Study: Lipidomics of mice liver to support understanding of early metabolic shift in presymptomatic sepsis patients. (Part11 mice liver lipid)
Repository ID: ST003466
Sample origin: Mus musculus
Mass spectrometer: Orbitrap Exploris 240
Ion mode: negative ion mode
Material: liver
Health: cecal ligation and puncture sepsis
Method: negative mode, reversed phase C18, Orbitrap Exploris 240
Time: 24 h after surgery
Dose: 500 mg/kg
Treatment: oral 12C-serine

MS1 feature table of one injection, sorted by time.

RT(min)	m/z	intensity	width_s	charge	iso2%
0.53	205.840	2.6e5	3	-	-
0.53	711.219	1.0e5	5	-	-
0.53	209.834	8.3e4	7	-	-
0.53	261.892	7.2e4	2	-	-
0.53	665.214	7.1e4	3	-	-
0.54	228.846	2.2e5	2	-	-
0.54	219.950	1.6e5	3	-	-
0.54	549.167	1.4e5	2	-	-
0.54	218.844	9.6e4	2	-	-
0.56	455.102	2.7e5	3	-	-
0.56	411.072	8.6e4	3	-	-
0.56	409.097	7.9e4	3	-	-
0.57	243.062	2.3e5	2	-	-
0.57	267.073	1.6e5	3	-	-
0.57	316.948	1.4e5	3	-	-
0.57	530.867	1.2e5	3	-	-
0.57	400.909	8.0e4	3	-	-
0.57	636.820	7.0e4	3	-	-
0.57	446.905	6.7e4	6	-	-
0.57	552.857	6.5e4	3	-	-
0.57	850.738	5.5e4	4	-	-
0.57	728.811	5.4e4	3	-	-
0.58	378.918	2.8e5	5	1	13
0.58	264.934	2.6e5	3	-	-
0.58	410.866	2.2e5	3	-	-
0.58	332.922	1.9e5	3	-	-
0.58	326.905	1.6e5	4	-	-
0.58	462.879	1.5e5	3	-	-
0.58	630.802	1.4e5	3	-	-
0.58	294.954	1.4e5	5	1	-
0.58	546.841	1.4e5	3	-	-
0.58	478.853	1.2e5	5	-	-
0.58	562.815	1.1e5	5	-	-
0.58	348.895	1.1e5	3	-	-
0.58	698.789	1.0e5	3	-	-
0.58	614.828	1.0e5	3	-	-
0.58	258.917	1.0e5	5	-	-
0.58	280.908	9.8e4	3	-	-
0.58	416.883	8.9e4	3	-	-
0.58	598.854	8.2e4	5	-	-
0.58	484.870	8.2e4	3	-	-
0.58	760.759	8.1e4	3	-	-
0.58	682.815	7.7e4	3	-	-
0.58	714.763	7.5e4	3	-	-
0.58	744.785	7.4e4	5	-	-
0.58	584.806	7.4e4	3	-	-
0.58	500.844	7.1e4	3	-	-
0.58	494.827	7.0e4	3	-	-
0.58	782.751	6.6e4	3	-	-
0.58	432.856	6.3e4	3	-	-
0.58	568.831	6.2e4	5	-	-
0.58	844.721	5.9e4	3	-	-
0.58	766.777	5.7e4	3	-	-
0.58	248.925	5.6e4	5	-	-
0.58	834.764	5.4e4	3	-	-
0.58	750.802	5.3e4	3	-	-
0.58	666.840	5.2e4	3	-	-
0.58	516.818	5.1e4	5	-	-
0.58	798.725	5.0e4	3	-	-
0.58	652.794	5.0e4	3	-	-
0.59	310.931	2.6e5	8	-	-
0.59	608.811	1.1e5	5	-	-
0.59	676.798	9.7e4	5	-	-
0.59	540.824	9.4e4	5	-	-
0.59	362.941	7.9e4	5	1	-
0.59	692.772	7.3e4	5	-	-
0.59	342.879	6.0e4	3	-	-
0.59	624.786	5.7e4	3	-	-
0.59	426.840	5.2e4	3	-	-
0.60	456.862	1.6e5	7	-	-
0.60	524.849	1.3e5	7	-	-
0.60	592.837	1.0e5	8	-	-
0.60	660.823	8.3e4	5	-	-
0.60	670.781	6.4e4	5	-	-
0.60	472.837	5.4e4	5	-	-
0.61	204.974	1.5e5	10	-	-
0.61	722.794	6.0e4	7	-	-
0.61	738.768	5.9e4	7	-	-
0.62	272.959	1.2e5	8	-	-
0.62	424.911	9.6e4	18	1	-
0.63	230.958	1.3e5	3	-	-
0.63	251.966	1.0e5	3	-	-
0.63	586.820	9.0e4	15	-	-
0.63	654.807	8.3e4	9	-	-
0.64	342.992	1.8e5	3	-	-
0.64	329.927	1.0e5	3	-	-
0.64	343.994	7.3e4	7	-	-
0.64	225.008	6.5e4	3	-	-
0.64	260.932	6.2e4	3	-	-
0.64	262.930	5.5e4	5	-	-
0.65	299.934	1.0e5	3	-	-
0.65	375.932	7.9e4	4	-	-
0.65	367.901	7.0e4	3	-	-
0.65	365.904	6.6e4	3	-	-
0.65	309.963	6.1e4	3	-	-
0.65	219.060	5.9e4	4	-	-
0.65	330.992	5.0e4	3	-	-
0.66	289.906	6.4e4	3	-	-
0.66	523.283	5.0e4	5	-	-
0.69	533.312	2.3e5	5	1	-
0.69	207.837	1.0e5	5	-	-
0.69	205.840	9.8e4	6	-	-
0.70	254.956	1.1e5	7	-	-
0.70	321.059	9.1e4	3	-	-
0.70	271.007	8.3e4	8	-	-
0.71	325.968	1.6e5	4	-	-
0.71	267.002	1.6e5	3	-	-
0.71	297.047	1.5e5	5	-	-
0.71	304.958	1.2e5	3	-	-
0.71	403.946	1.1e5	4	-	-
0.71	255.822	6.4e4	5	-	-
0.71	234.761	5.5e4	5	-	-
0.73	374.245	1.7e5	3	-	-
0.74	397.945	2.3e5	3	-	-
0.74	398.944	2.3e5	4	-	-
0.74	632.817	2.0e5	16	-	-
0.74	394.946	1.7e5	3	-	-
0.74	399.944	1.6e5	3	-	-
0.74	529.166	1.5e5	5	-	-
0.74	554.869	1.4e5	10	-	-
0.74	308.907	1.3e5	24	-	-
0.74	402.946	1.3e5	5	-	-
0.74	700.804	1.2e5	19	-	-
0.74	446.845	1.1e5	6	-	-
0.74	227.492	9.2e4	6	-	-
0.74	576.802	9.1e4	12	-	-
0.74	616.840	8.4e4	18	-	-
0.74	574.038	7.7e4	3	-	-
0.74	690.779	6.8e4	6	-	-
0.74	316.887	6.7e4	12	-	-
0.75	568.015	2.7e5	2	-	-
0.75	576.040	2.6e5	3	-	-
0.75	398.038	2.5e5	4	-	-
0.75	369.080	2.5e5	3	-	-
0.75	201.071	2.4e5	5	-	-
0.75	377.947	2.3e5	4	-	-
0.75	339.056	2.2e5	3	-	-
0.75	353.013	2.1e5	3	-	-
0.75	434.964	2.1e5	3	-	-
0.75	638.833	2.0e5	14	-	-
0.75	203.074	2.0e5	5	-	-
0.75	382.949	1.8e5	3	-	-
0.75	451.969	1.7e5	3	-	-
0.75	486.882	1.6e5	12	-	-
0.75	418.894	1.6e5	29	-	-
0.75	447.058	1.6e5	4	-	-
0.75	456.991	1.5e5	5	-	-
0.75	319.987	1.4e5	2	-	-
0.75	356.924	1.2e5	5	-	-
0.75	388.927	1.2e5	4	-	-
0.75	500.918	1.0e5	3	-	-
0.75	227.497	1.0e5	5	-	-
0.75	417.961	1.0e5	3	-	-
0.75	564.830	9.8e4	22	-	-
0.75	465.983	8.6e4	4	-	-
0.75	706.820	7.5e4	10	-	-
0.76	384.949	2.8e5	3	-	-
0.76	508.875	2.0e5	12	-	-
0.76	549.090	1.9e5	3	-	-
0.76	431.026	1.7e5	4	-	-
0.76	361.929	1.2e5	3	-	-
0.76	518.833	1.0e5	5	-	-
0.76	508.815	1.0e5	5	-	-
0.76	390.873	7.1e4	6	-	-
0.77	386.930	2.3e5	5	-	-
0.77	368.006	2.2e5	5	-	-
0.77	359.022	1.1e5	5	-	-
0.77	768.791	9.3e4	8	-	-
0.77	452.844	8.2e4	6	-	-
0.77	622.856	6.4e4	9	-	-
0.78	305.927	7.7e4	14	-	-
0.79	232.764	1.5e5	14	-	-
0.79	278.908	9.1e4	25	-	-
0.80	234.761	9.1e4	12	-	-
0.82	373.039	2.7e5	3	-	-
0.82	409.930	9.6e4	4	-	-
0.82	230.766	5.8e4	14	-	-
0.83	459.039	7.2e4	10	-	-
0.83	644.789	5.0e4	19	-	-
0.83	684.827	5.0e4	14	-	-
0.84	325.996	1.2e5	3	-	-
0.84	327.994	9.4e4	3	-	-
0.85	336.025	6.1e4	3	-	-
0.88	294.885	1.8e5	151	-	-
0.88	497.035	1.6e5	3	-	-
0.88	473.054	1.4e5	3	-	-
0.88	479.030	1.3e5	3	-	-
0.88	460.950	1.2e5	3	-	-
0.88	470.978	1.1e5	3	-	-
0.88	313.078	1.1e5	4	-	-
0.88	396.000	1.0e5	3	-	-
0.88	497.955	9.6e4	3	-	-
0.88	441.937	8.9e4	3	-	-
0.88	401.052	8.9e4	5	-	-
0.88	421.226	7.9e4	5	-	-
0.88	442.025	7.8e4	3	-	-
0.88	445.977	6.0e4	5	-	-
0.89	586.314	5.2e4	4	-	-
0.90	362.874	6.7e4	9	-	-
0.91	423.927	2.4e5	3	1	68
0.91	443.985	1.4e5	3	-	-
0.91	297.047	8.0e4	6	-	-
0.91	387.036	7.8e4	3	-	-
0.91	210.012	7.6e4	3	-	-
0.91	638.772	5.8e4	5	-	-
0.91	211.010	5.3e4	3	-	-
0.91	492.833	5.2e4	18	-	-
0.94	562.315	1.5e5	4	1	-
0.94	590.834	5.6e4	18	-	-
0.96	224.027	1.0e5	3	-	-
0.98	501.099	9.5e4	4	-	-
0.98	696.292	6.2e4	3	-	-
0.99	810.275	2.0e5	3	1	-
0.99	602.302	1.3e5	3	-	-
0.99	664.292	1.3e5	3	-	-
0.99	474.262	1.1e5	4	-	-
0.99	552.309	9.5e4	3	-	-
0.99	872.245	8.9e4	3	-	-
0.99	748.305	8.7e4	3	-	-
0.99	878.261	8.0e4	3	-	-
0.99	728.301	7.0e4	3	-	-
0.99	474.998	6.5e4	7	-	-
0.99	222.028	5.6e4	12	-	-
0.99	366.911	5.3e4	17	-	-
0.99	458.861	5.1e4	11	-	-
1.01	507.975	1.1e5	2	-	-
1.01	223.839	5.4e4	9	-	-
1.02	722.223	1.9e5	3	-	-
1.02	212.911	1.1e5	17	-	-
1.02	229.874	8.9e4	73	-	-
1.02	660.253	7.9e4	3	-	-
1.02	790.210	7.5e4	3	-	-
1.02	295.228	6.5e4	3	-	-
1.02	203.978	5.5e4	69	-	-
1.03	656.318	2.3e5	3	-	-
1.03	718.288	1.8e5	3	1	-
1.03	640.247	1.4e5	3	-	-
1.03	784.194	8.6e4	3	-	-
1.03	786.275	7.7e4	4	-	-
1.03	622.245	6.2e4	3	-	-
1.03	578.301	5.6e4	5	-	-
1.06	538.315	2.2e5	4	1	-
1.06	465.247	8.7e4	10	-	-
1.06	258.952	8.0e4	12	-	-
1.07	507.939	2.2e5	3	1	39
1.07	494.245	2.2e5	11	1	-
1.07	554.302	1.8e5	3	1	40
1.07	824.246	1.7e5	3	-	-
1.07	504.309	1.5e5	4	1	-
1.07	616.292	1.4e5	3	1	-
1.07	517.967	1.4e5	2	-	-
1.07	511.962	1.3e5	3	-	-
1.07	830.263	1.1e5	3	-	-
1.07	700.305	1.0e5	3	-	-
1.07	513.959	9.3e4	3	-	-
1.07	892.234	9.2e4	3	-	-
1.07	208.977	8.7e4	11	-	-
1.07	678.310	8.4e4	3	-	-
1.07	680.301	8.1e4	3	-	-
1.07	581.321	8.0e4	2	-	-
1.07	212.946	7.7e4	14	-	-
1.07	553.048	7.2e4	4	-	-
1.07	622.288	6.7e4	3	-	-
1.07	248.849	5.9e4	15	-	-
1.07	318.023	5.2e4	7	-	-
1.07	778.248	5.0e4	5	-	-
1.07	960.218	4.9e4	3	-	-
1.08	630.236	2.8e5	3	1	-
1.08	373.045	2.7e5	3	1	-
1.08	568.265	1.8e5	3	1	-
1.08	306.937	1.4e5	15	-	-
1.08	698.223	1.3e5	3	-	-
1.08	246.965	8.0e4	9	-	-
1.08	274.960	7.6e4	11	-	-
1.08	700.245	6.9e4	3	-	-
1.08	348.984	6.9e4	6	-	-
1.08	616.247	6.8e4	2	-	-
1.08	258.959	5.9e4	11	-	-
1.08	497.910	5.6e4	4	-	-
1.08	300.013	5.3e4	9	-	-
1.08	752.248	5.2e4	3	-	-
1.09	450.262	1.5e5	3	1	-
1.09	221.155	7.1e4	3	-	-
1.09	324.942	5.0e4	15	-	-
1.11	606.236	1.2e5	4	-	-
1.11	544.265	1.0e5	4	-	-
1.11	674.223	8.3e4	3	-	-
1.11	592.247	6.5e4	3	-	-
1.12	526.293	1.2e5	3	1	-
1.13	528.273	1.0e5	3	-	-
1.17	296.882	6.4e4	38	-	-
1.20	321.904	1.3e5	200	-	-
1.22	502.294	1.1e5	3	-	-
1.24	507.975	1.5e5	3	1	55
1.24	499.943	6.2e4	3	-	-
1.25	283.031	1.1e5	3	-	-
1.25	497.946	7.5e4	3	-	-
1.25	410.898	6.5e4	41	-	-
1.25	518.004	6.1e4	3	-	-
1.28	473.282	2.4e5	3	1	-
1.28	334.939	5.0e4	13	-	-
1.29	230.766	5.3e4	15	-	-
1.31	489.260	1.1e5	3	-	-
1.31	511.962	6.5e4	7	-	-
1.32	261.892	6.8e4	35	-	-
1.33	204.974	2.3e5	73	-	-
1.33	254.957	2.0e5	46	-	-
1.33	203.087	1.8e5	8	-	-
1.33	252.997	1.6e5	56	-	-
1.33	426.031	1.0e5	3	-	-
1.33	313.054	9.8e4	27	-	-
1.33	436.059	9.4e4	3	-	-
1.33	654.312	8.2e4	3	-	-
1.33	203.074	8.1e4	4	-	-
1.33	201.071	7.8e4	11	-	-
1.33	246.965	6.9e4	6	-	-
1.33	754.245	6.7e4	5	-	-
1.33	274.960	6.3e4	14	-	-
1.33	728.247	6.2e4	3	-	-
1.33	428.028	6.0e4	2	-	-
1.33	347.021	5.7e4	5	-	-
1.34	480.309	2.2e5	4	-	-
1.34	521.991	1.9e5	5	1	53
1.34	297.047	1.7e5	5	1	-
1.34	530.302	1.7e5	4	1	-
1.34	592.293	1.5e5	4	-	-
1.34	563.069	1.5e5	3	1	-
1.34	271.007	1.4e5	23	-	-
1.34	806.262	1.2e5	4	-	-
1.34	676.305	1.1e5	3	-	-
1.34	532.019	1.0e5	5	1	-
1.34	656.301	1.0e5	4	-	-
1.34	800.246	9.6e4	5	-	-
1.34	868.233	9.5e4	3	-	-
1.34	660.259	9.2e4	3	-	-
1.34	222.985	8.4e4	16	-	-
1.34	557.321	7.9e4	3	-	-
1.34	676.246	7.0e4	3	-	-
1.34	504.135	6.3e4	16	-	-
1.34	822.235	5.6e4	3	-	-
1.34	744.232	5.3e4	3	-	-
1.34	513.960	5.1e4	5	-	-
1.36	211.949	8.3e4	9	-	-
1.36	598.289	6.4e4	3	-	-
1.36	624.293	5.7e4	3	-	-
1.38	493.133	7.5e4	3	1	-
1.39	257.955	7.4e4	9	-	-
1.39	563.033	6.9e4	5	1	-
1.40	520.266	2.7e5	3	1	-
1.40	650.224	1.6e5	3	-	-
1.40	666.189	8.2e4	3	-	-
1.40	588.254	7.7e4	3	-	-
1.40	295.044	5.9e4	8	-	-
1.40	780.179	5.1e4	2	-	-
1.41	568.247	1.5e5	3	-	-
1.41	606.038	1.3e5	3	1	-
1.41	641.377	1.0e5	3	-	-
1.41	572.384	8.9e4	3	-	-
1.41	627.067	8.4e4	3	-	-
1.41	703.348	7.2e4	4	-	-
1.41	696.304	6.5e4	5	-	-
1.41	589.976	5.4e4	3	-	-
1.41	225.002	5.0e4	19	-	-
1.42	585.981	2.0e5	3	1	101
1.42	634.333	7.7e4	4	-	-
1.42	295.228	6.6e4	3	-	-
1.42	621.092	5.8e4	4	-	-
1.42	366.911	5.6e4	13	-	-
1.44	599.320	1.3e5	4	1	-
1.47	485.338	2.7e5	3	1	-
1.48	678.978	1.9e5	3	1	-
1.48	608.251	1.7e5	4	-	-
1.48	524.299	1.1e5	4	1	-
1.48	692.205	6.0e4	3	-	-
1.48	614.268	5.0e4	3	-	-
1.49	546.281	1.8e5	3	1	-
1.49	676.238	9.4e4	4	-	-
1.49	594.263	6.5e4	3	-	-
1.50	426.103	2.2e5	3	1	77
1.50	462.080	1.6e5	3	1	82
1.50	563.033	1.5e5	3	1	37
1.50	417.207	1.1e5	3	-	-
1.50	467.189	6.9e4	3	-	-
1.52	215.868	2.3e5	3	-	-
1.52	217.866	1.4e5	17	-	-
1.52	225.897	1.3e5	3	-	-
1.52	249.978	1.3e5	3	-	-
1.52	239.949	1.1e5	3	-	-
1.52	229.920	9.5e4	16	-	-
1.52	365.884	5.2e4	20	-	-
1.59	554.346	8.1e4	4	1	-
1.59	234.761	6.9e4	44	-	-
1.61	436.283	6.5e4	4	-	-
1.62	232.764	1.0e5	29	-	-
1.64	219.175	1.6e5	5	1	-
1.67	466.294	8.6e4	3	-	-
1.68	228.846	5.3e4	33	-	-
1.71	694.430	7.0e4	5	1	-
1.79	207.837	2.1e5	40	-	-
1.79	205.840	2.1e5	42	-	-
